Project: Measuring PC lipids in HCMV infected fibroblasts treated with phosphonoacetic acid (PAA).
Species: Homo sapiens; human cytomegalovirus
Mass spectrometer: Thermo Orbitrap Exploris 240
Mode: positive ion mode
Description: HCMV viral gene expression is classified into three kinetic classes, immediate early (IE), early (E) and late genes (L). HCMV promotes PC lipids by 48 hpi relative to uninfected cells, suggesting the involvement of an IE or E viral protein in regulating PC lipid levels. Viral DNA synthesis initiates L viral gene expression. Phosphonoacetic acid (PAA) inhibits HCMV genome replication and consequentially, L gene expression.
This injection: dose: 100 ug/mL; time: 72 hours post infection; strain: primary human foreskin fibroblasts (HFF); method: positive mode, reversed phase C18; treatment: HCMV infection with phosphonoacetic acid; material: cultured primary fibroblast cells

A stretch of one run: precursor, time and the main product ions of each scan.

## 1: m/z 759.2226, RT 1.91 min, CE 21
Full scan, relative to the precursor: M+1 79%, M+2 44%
759.221:100 299.061:21 184.073:14 300.063:13 281.050:12 416.034:10 355.068:9 415.038:8 504.109:8 359.028:8 430.091:8 356.070:7 282.052:7 149.045:6 239.095:6 341.018:6 167.055:5 360.028:5 429.087:5 634.150:5 180.786:5 542.596:4 722.494:4 743.762:4

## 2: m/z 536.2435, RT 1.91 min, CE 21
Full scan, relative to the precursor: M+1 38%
536.242:100 213.091:59 319.133:50 425.175:29 107.049:14 225.091:14 299.062:12 415.039:11 519.140:9 321.914:9 281.052:8 83.923:7 169.027:7 184.031:7

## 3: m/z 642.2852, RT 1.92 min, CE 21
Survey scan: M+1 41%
642.285:100 203.085:50 213.091:41 425.175:40 319.133:37 115.983:10 250.171:9 139.110:9 225.091:9

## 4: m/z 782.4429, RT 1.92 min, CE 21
782.442:100 432.694:25 256.821:13 430.697:11 548.611:10 490.653:9 550.608:8 374.736:7 727.037:7 300.149:6 150.001:5 366.880:5 135.052:5 404.117:5

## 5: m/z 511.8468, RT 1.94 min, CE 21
203.085:100 425.115:19 186.092:18 498.171:18 89.060:18 209.851:16

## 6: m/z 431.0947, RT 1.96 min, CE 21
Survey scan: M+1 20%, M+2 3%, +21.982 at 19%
431.094:100 274.099:20 181.065:3 273.091:3 80.948:3 98.984:2 213.091:1 257.095:1 196.865:1 208.952:1 355.105:1 82.945:1 255.080:1 86.113:1 251.222:1 244.799:1

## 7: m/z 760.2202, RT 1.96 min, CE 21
760.221:100 184.074:13 301.059:12 299.062:12 590.925:8 281.052:8 300.061:8 359.028:7 149.045:6 283.049:6 505.107:6 636.966:5 604.940:5 655.117:5 80.948:5 572.909:5 502.395:4 417.035:4 122.862:4

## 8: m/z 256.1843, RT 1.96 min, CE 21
256.184:100 80.948:18 194.009:13 82.945:7 198.862:5 138.907:3 196.865:3 243.015:2 140.903:2 81.888:2

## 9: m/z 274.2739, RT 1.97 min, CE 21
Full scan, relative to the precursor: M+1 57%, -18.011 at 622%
274.274:100 79.052:3 159.960:3 109.041:3

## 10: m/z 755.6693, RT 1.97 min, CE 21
111.151:100 610.777:87 538.674:83 547.702:82 301.728:81 546.598:81 500.844:76

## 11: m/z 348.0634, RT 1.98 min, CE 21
306.018:100 348.065:85 292.002:84 291.002:24 305.017:20 310.012:9 261.993:7 324.029:6 273.992:6 288.008:5 293.000:4 309.009:4 277.985:4 102.851:4 187.028:3 75.100:3 307.014:3 174.195:3

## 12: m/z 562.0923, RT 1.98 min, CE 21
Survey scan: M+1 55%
438.965:100 513.040:75 424.951:73 333.244:69 187.929:68 159.983:66 68.096:65 256.105:62 68.019:61

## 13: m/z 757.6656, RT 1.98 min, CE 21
299.062:100 281.052:41 359.029:41 415.036:38 429.090:36 341.019:33 503.109:27 355.070:25 221.084:22 225.043:16 149.045:16 122.141:13 192.932:11 201.021:11 730.092:11 169.998:10 230.777:10

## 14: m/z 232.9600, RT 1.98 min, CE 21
219.016:100 203.022:18 201.006:15 215.020:11 189.006:10 202.088:8

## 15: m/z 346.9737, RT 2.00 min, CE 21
305.017:100 291.002:99 346.974:19 260.991:14 272.991:8 309.012:7 323.028:5 287.007:5 275.007:5 276.986:4

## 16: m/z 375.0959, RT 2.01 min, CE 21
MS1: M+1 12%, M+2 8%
291.002:100 375.096:58 276.986:43 309.012:8 272.991:3 258.976:3

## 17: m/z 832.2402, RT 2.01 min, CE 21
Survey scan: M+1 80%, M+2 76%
832.240:100 355.070:50 299.062:21 281.051:14 239.095:9 149.045:9 131.993:8 415.035:7 221.084:7 656.745:7 263.153:7 429.088:7 244.297:5 302.840:5

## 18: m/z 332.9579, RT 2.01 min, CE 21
291.002:100 276.986:52 332.958:48 275.007:41 305.017:35 203.085:16 303.038:12 309.013:10 272.991:8 260.992:6 246.975:6 294.997:5 323.029:4 256.997:4 258.976:4 262.970:4 287.008:4 318.941:3

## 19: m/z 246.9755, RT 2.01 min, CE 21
233.031:100 123.081:18 203.022:17 246.977:14 97.125:13 185.994:12 132.949:11 106.071:10 50.961:10 215.022:10

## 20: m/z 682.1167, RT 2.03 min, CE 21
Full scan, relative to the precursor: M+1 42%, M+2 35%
484.918:100 498.933:86 324.080:63 314.301:59 98.125:54 214.799:54 210.240:53 125.028:52 211.960:50 75.928:49

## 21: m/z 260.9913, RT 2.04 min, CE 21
247.048:100 82.945:67 215.857:47 154.041:47 55.059:45

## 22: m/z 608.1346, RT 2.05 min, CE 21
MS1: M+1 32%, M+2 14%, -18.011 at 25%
452.982:100 485.007:60 490.651:60 527.058:56 80.948:55

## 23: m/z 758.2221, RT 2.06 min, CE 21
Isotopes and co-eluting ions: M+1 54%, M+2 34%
758.222:100 299.062:29 203.085:16 355.071:16 359.029:16 415.037:15 429.089:14 281.051:11 503.108:11 149.045:9 221.085:8 341.018:7 239.095:6 184.074:5 225.043:5 295.104:4 167.056:3 621.256:3 389.903:3 608.704:3 343.906:3 498.037:3

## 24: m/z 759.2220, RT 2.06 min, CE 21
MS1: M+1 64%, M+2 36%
759.223:100 203.086:17 299.062:17 281.052:11 300.063:9 429.090:8 355.070:8 359.030:7 504.107:7 416.038:6 149.045:5 360.030:5 430.088:5 356.070:5 282.052:5 342.021:4 415.037:4 185.207:4 221.085:4 184.074:4 476.004:4 185.828:3

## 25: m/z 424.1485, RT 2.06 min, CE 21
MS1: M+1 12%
410.935:100 80.948:85 393.015:80 308.762:71 366.721:33 87.020:29 378.999:27 90.941:25

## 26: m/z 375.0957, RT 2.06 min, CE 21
292.002:100 291.002:30 277.986:30 276.986:18 310.013:6 273.991:5 202.052:4 312.126:4 291.098:4 183.786:4 315.054:4 181.208:4

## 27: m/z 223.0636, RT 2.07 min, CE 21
223.064:100 99.044:15 207.032:11 164.920:11 149.023:5 60.011:3 163.075:3 69.917:3 209.011:3 146.148:3

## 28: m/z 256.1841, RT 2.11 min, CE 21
256.184:100 80.948:14 194.009:11 82.945:3 198.862:3

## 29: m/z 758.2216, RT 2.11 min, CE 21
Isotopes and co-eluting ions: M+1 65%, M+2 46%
203.085:100 299.062:67 184.073:40 590.927:31 149.045:30 431.086:25 359.029:25 505.105:24 355.071:22 429.088:22 301.058:19 283.049:18 417.035:17 680.607:16 449.876:15 281.051:15 161.071:15 111.886:13 598.635:13 231.767:13

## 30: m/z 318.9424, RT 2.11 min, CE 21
305.017:100 275.007:38 318.942:10 256.996:8 276.986:8 287.006:7 291.002:5
